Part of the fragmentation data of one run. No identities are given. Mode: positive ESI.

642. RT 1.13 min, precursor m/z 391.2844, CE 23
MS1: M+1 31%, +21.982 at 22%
276.1129 -> 987
188.6757 -> 999
143.3419 -> 897
125.1735 -> 924
88.7487 -> 892
81.2307 -> 856

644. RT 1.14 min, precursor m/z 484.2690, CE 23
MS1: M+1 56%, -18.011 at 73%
484.2760 -> 999
343.6740 -> 450
268.7448 -> 451
233.8788 -> 434
205.8701 -> 412
116.8904 -> 425
103.0640 -> 407
100.0266 -> 540
82.0228 -> 413
63.9463 -> 405
57.9778 -> 423

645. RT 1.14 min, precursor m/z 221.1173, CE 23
221.1172 -> 999
216.1108 -> 62
187.9012 -> 57
159.9093 -> 51
145.0758 -> 55
90.9766 -> 279
86.9234 -> 56
51.0146 -> 55

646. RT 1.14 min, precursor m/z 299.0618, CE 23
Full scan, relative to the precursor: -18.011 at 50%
299.0624 -> 999
200.1705 -> 639
144.1425 -> 495
58.9637 -> 495

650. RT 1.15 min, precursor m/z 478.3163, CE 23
345.6784 -> 858
248.7387 -> 888
227.0579 -> 865
193.1880 -> 935
188.7816 -> 875
97.0701 -> 999

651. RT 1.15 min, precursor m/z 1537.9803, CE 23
1489.0767 -> 695
1077.4890 -> 724
1017.0472 -> 765
658.5437 -> 793
561.5529 -> 695
512.9376 -> 665
500.4960 -> 791
372.2448 -> 676
309.3152 -> 735
268.1666 -> 613
245.4236 -> 625
211.2903 -> 999
193.9173 -> 823

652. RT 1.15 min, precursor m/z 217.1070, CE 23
217.1059 -> 999
179.8331 -> 198
155.0706 -> 474
113.1525 -> 238
56.9002 -> 218

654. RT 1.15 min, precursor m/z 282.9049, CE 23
223.4640 -> 865
108.6767 -> 999
97.0903 -> 779
81.8336 -> 769
64.4478 -> 835
51.7509 -> 785

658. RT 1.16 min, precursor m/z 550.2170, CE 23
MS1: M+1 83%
417.6666 -> 854
240.6447 -> 876
137.2691 -> 933
104.5804 -> 938
82.8212 -> 810
77.4731 -> 884
75.2183 -> 885
72.1818 -> 842
71.7806 -> 901
68.1882 -> 911
66.0261 -> 799
64.9252 -> 999
64.1898 -> 937
62.3388 -> 911
61.2085 -> 817

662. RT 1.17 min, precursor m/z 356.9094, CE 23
282.2269 -> 831
272.7145 -> 999
131.0878 -> 791
103.9094 -> 816
83.0110 -> 894

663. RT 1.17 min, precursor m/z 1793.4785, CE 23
1327.5620 -> 999
1302.8351 -> 922
1181.0116 -> 775
1070.9604 -> 962
1068.6024 -> 754
604.3202 -> 811
228.0136 -> 828

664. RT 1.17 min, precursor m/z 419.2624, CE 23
412.8872 -> 907
247.7671 -> 999
169.0321 -> 758
165.8110 -> 732
79.8750 -> 739
57.0025 -> 751

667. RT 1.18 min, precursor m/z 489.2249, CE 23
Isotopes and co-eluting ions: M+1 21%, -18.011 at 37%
461.8620 -> 991
384.9394 -> 912
366.3682 -> 999
247.9805 -> 963
202.2603 -> 938

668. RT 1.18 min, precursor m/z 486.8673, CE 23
121.5055 -> 831
105.9635 -> 970
104.8673 -> 723
88.4326 -> 908
81.3594 -> 779
81.2345 -> 849
76.2670 -> 807
55.4492 -> 874
54.4429 -> 999

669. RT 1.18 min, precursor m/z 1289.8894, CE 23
730.7844 -> 999
335.3191 -> 906
311.2693 -> 987
257.7173 -> 972
168.7965 -> 923

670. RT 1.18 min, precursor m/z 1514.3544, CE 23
1105.5945 -> 247
943.7751 -> 230
892.3992 -> 219
733.2427 -> 210
512.9991 -> 225
235.6191 -> 218
220.7036 -> 208
203.0857 -> 999

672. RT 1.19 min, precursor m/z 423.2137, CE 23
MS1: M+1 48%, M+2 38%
423.2145 -> 999
227.8697 -> 80
89.1097 -> 63
87.0050 -> 76

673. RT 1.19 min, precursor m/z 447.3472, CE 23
252.9393 -> 871
112.9469 -> 999
83.1088 -> 911
77.8999 -> 806

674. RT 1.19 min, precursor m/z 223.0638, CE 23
223.0637 -> 999
182.0925 -> 110
131.9972 -> 103
86.9761 -> 109

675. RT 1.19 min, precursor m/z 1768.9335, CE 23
1624.7939 -> 999
1617.1138 -> 818
990.1217 -> 826
669.5768 -> 925
602.2393 -> 735
444.7035 -> 919
344.1216 -> 731
214.3488 -> 841
165.1972 -> 669

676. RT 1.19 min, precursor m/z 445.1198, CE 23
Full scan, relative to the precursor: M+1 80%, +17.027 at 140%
359.0283 -> 999
344.6942 -> 355
318.3963 -> 347
289.7693 -> 319
120.0957 -> 303
100.0812 -> 291

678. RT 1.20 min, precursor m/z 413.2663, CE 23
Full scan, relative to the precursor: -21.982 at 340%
413.2684 -> 999
303.8754 -> 202
261.8836 -> 171
144.3298 -> 229
90.2479 -> 188

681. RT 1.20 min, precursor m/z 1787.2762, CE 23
1168.8973 -> 784
1168.7107 -> 959
765.4860 -> 830
711.9871 -> 811
380.2008 -> 791
371.0233 -> 890
315.4156 -> 999
310.8411 -> 959
195.9708 -> 768
189.0007 -> 864

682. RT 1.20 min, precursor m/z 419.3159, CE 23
309.9680 -> 921
214.2255 -> 999
185.2335 -> 868
128.1606 -> 962
68.0600 -> 947
56.0549 -> 908

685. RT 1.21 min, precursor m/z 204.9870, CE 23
204.9869 -> 999
173.0569 -> 83
155.1295 -> 101
88.9783 -> 100
62.0612 -> 86

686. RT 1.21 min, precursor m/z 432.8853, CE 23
351.3795 -> 916
350.3985 -> 949
244.7301 -> 864
94.1032 -> 839
65.8912 -> 857
63.0623 -> 787
59.0557 -> 999

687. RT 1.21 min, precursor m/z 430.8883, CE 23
361.0273 -> 999
360.0310 -> 598
359.0282 -> 516
146.1350 -> 472
102.9027 -> 433
81.1136 -> 439
53.9753 -> 462

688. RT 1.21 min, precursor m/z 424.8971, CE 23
399.1034 -> 879
353.8067 -> 860
291.1445 -> 798
232.9536 -> 927
227.0738 -> 780
130.0574 -> 887
126.9962 -> 961
63.9643 -> 999

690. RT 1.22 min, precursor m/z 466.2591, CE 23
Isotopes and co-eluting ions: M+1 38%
247.6188 -> 835
174.9016 -> 862
127.7427 -> 901
109.6881 -> 806
97.0306 -> 979
77.4838 -> 999
69.2519 -> 991
63.6749 -> 885
50.1654 -> 941

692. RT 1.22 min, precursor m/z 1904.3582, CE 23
1828.4556 -> 882
1377.9930 -> 999
869.7929 -> 855
826.8851 -> 797
814.0260 -> 750
758.0944 -> 964
700.5478 -> 711
658.1080 -> 831
497.7976 -> 872
417.5631 -> 775
353.0314 -> 847
345.0154 -> 760
302.1870 -> 776
184.2610 -> 738
154.8303 -> 683

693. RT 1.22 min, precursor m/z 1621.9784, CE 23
1621.9740 -> 999
553.3091 -> 119
351.3391 -> 116
228.9361 -> 147
227.8984 -> 115
223.3005 -> 126
202.0657 -> 203
152.8395 -> 109

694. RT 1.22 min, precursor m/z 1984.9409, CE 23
1373.2563 -> 908
1144.6957 -> 999
693.1675 -> 919
676.8033 -> 811
654.7550 -> 847
615.5322 -> 809
502.7953 -> 811
254.9913 -> 810
233.4914 -> 988
207.6058 -> 846
193.6897 -> 742
188.2622 -> 732
174.1203 -> 835
173.2481 -> 826
161.5480 -> 791

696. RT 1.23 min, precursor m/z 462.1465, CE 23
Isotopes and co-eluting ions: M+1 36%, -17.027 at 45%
329.9048 -> 999
128.0179 -> 814
124.8673 -> 890
69.0073 -> 883

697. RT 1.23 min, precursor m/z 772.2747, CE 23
440.4004 -> 746
335.8695 -> 855
295.1041 -> 723
276.7838 -> 734
265.2411 -> 999
228.0451 -> 766
226.0681 -> 865

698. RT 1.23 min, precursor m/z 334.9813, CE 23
213.2111 -> 471
205.0239 -> 999
195.2090 -> 506
167.0305 -> 534
143.8250 -> 552
87.8862 -> 489
86.0418 -> 510
54.9553 -> 463

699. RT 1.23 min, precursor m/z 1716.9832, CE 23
1276.8152 -> 999
393.5947 -> 866
351.1801 -> 851
346.3094 -> 843
301.2295 -> 831
269.0384 -> 815
220.3105 -> 833
205.2365 -> 838
175.1611 -> 785

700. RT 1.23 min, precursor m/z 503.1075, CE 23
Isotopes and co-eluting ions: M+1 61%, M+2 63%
484.1757 -> 265
415.0353 -> 936
359.0279 -> 340
299.0616 -> 999
281.0520 -> 288
272.7573 -> 260
228.0678 -> 240
167.0555 -> 380
149.0451 -> 372
123.9747 -> 291

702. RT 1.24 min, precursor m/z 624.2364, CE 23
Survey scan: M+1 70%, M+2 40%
567.4346 -> 478
475.4002 -> 412
295.1029 -> 999
225.0428 -> 799
85.9377 -> 420

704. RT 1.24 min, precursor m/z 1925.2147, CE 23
1920.7247 -> 832
1786.3563 -> 843
1175.4674 -> 999
883.4753 -> 908
752.7324 -> 887
713.4639 -> 924
696.8316 -> 859
382.2514 -> 846
325.1601 -> 776
240.2018 -> 767
227.5242 -> 776
165.2771 -> 916

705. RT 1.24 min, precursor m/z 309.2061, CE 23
235.1152 -> 999
184.8118 -> 850
165.1148 -> 845
64.0629 -> 905

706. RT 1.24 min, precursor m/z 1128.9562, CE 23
951.4062 -> 999
793.5895 -> 747
741.7662 -> 883
728.4376 -> 694
280.9466 -> 749
127.1590 -> 782

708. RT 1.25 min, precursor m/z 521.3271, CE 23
499.6765 -> 887
274.1247 -> 926
269.1555 -> 927
265.3002 -> 973
128.1493 -> 898
88.9783 -> 999
57.0384 -> 805

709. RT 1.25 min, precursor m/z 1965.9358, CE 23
1428.8009 -> 999
1024.0741 -> 864
299.3052 -> 901
245.0682 -> 854
159.0583 -> 935

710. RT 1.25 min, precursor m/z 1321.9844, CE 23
1321.9902 -> 999
1040.3687 -> 152
731.3669 -> 170
231.0132 -> 140
153.8160 -> 137

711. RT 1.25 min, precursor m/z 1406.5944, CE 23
1355.2012 -> 999
1252.4481 -> 917
948.7061 -> 827
774.2723 -> 772
562.7283 -> 837
560.1140 -> 818
499.4092 -> 753
416.6897 -> 884
398.2322 -> 745
331.0927 -> 772
310.1517 -> 820
297.0825 -> 822
194.2365 -> 835
160.1252 -> 869

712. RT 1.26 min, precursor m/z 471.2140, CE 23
471.2153 -> 999
398.0177 -> 240
288.7754 -> 227
285.9658 -> 224
124.0265 -> 188
94.0978 -> 220
60.9898 -> 192

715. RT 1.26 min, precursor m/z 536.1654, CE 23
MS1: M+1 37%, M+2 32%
503.1088 -> 341
415.0369 -> 305
318.9125 -> 157
299.0620 -> 999
285.9702 -> 179
281.0510 -> 320
257.1617 -> 158
204.1658 -> 148
149.0451 -> 172
98.0579 -> 199

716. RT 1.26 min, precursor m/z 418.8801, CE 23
405.1917 -> 999
331.3732 -> 940
134.1647 -> 744
50.9702 -> 876

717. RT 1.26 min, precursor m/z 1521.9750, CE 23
1521.9690 -> 999
1214.0123 -> 118
1109.7191 -> 111
1015.6262 -> 115
868.3638 -> 100
586.6122 -> 104
494.6796 -> 105
386.7454 -> 99
275.3156 -> 101
272.1115 -> 96
255.8155 -> 90
185.9755 -> 103

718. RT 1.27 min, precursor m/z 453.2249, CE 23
453.2253 -> 999
290.5851 -> 202
181.5231 -> 190
157.4741 -> 190
69.2532 -> 223
68.7300 -> 209
55.8171 -> 187
52.1044 -> 234

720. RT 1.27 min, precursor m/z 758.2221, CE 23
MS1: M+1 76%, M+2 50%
758.2206 -> 50
503.1073 -> 474
429.0886 -> 595
429.0525 -> 45
415.0366 -> 381
369.1225 -> 63
359.0284 -> 398
355.0704 -> 414
341.0193 -> 77
299.0617 -> 999
295.1043 -> 83
281.0514 -> 303
239.0951 -> 198
225.0433 -> 90
221.0850 -> 107
167.0558 -> 96
149.0452 -> 83

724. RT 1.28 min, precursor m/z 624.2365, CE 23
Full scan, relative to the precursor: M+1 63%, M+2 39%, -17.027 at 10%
621.7198 -> 896
560.6234 -> 859
495.5053 -> 803
470.2443 -> 912
361.7319 -> 880
206.0958 -> 799
202.9279 -> 963
162.0954 -> 999
91.1157 -> 956
88.9779 -> 996
78.9179 -> 820

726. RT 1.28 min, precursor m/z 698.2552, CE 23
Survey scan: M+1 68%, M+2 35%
369.1216 -> 999
317.8735 -> 298
299.0624 -> 453
295.1031 -> 846
239.0945 -> 673
234.0104 -> 258
231.1395 -> 253
221.0848 -> 661

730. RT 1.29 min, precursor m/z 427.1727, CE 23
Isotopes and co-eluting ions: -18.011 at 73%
427.1729 -> 999
315.1920 -> 194
176.0960 -> 149
162.9190 -> 159
92.1285 -> 158
80.8859 -> 171
74.0910 -> 172

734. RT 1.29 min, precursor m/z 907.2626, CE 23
773.3726 -> 709
704.6868 -> 590
571.0953 -> 637
429.0896 -> 673
425.3192 -> 609
411.3839 -> 719
355.0719 -> 999
352.2973 -> 599

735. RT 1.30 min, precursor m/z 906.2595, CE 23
744.6146 -> 356
688.2020 -> 332
429.0903 -> 753
355.0716 -> 999
299.0615 -> 500
277.7396 -> 371
267.7964 -> 348
190.8347 -> 348

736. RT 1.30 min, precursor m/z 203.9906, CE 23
203.9906 -> 999
197.7681 -> 134
137.0607 -> 126
128.0980 -> 124
88.9782 -> 136

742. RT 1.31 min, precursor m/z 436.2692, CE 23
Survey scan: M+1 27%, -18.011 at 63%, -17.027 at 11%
195.5627 -> 993
153.7394 -> 792
151.8580 -> 965
151.7704 -> 942
151.4702 -> 830
97.0686 -> 826
96.7633 -> 804
84.3132 -> 950
76.4489 -> 999
65.7613 -> 769

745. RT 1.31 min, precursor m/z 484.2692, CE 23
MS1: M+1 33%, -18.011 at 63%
484.2759 -> 999
382.4715 -> 319
376.8716 -> 452
239.0219 -> 367
176.9811 -> 330
76.9857 -> 352

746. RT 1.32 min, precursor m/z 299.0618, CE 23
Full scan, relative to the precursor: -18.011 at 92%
299.0622 -> 999
208.2656 -> 451
103.8798 -> 445

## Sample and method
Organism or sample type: Homo sapiens
MS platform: Thermo Orbitrap Exploris 240
Sample: material: cultured fibroblast cells; time: 24 hours post infection; strain: HFF-hTERT fibroblasts; treatment: mock infection; sample source: Primary human fibroblast cells (HFF)
Dataset: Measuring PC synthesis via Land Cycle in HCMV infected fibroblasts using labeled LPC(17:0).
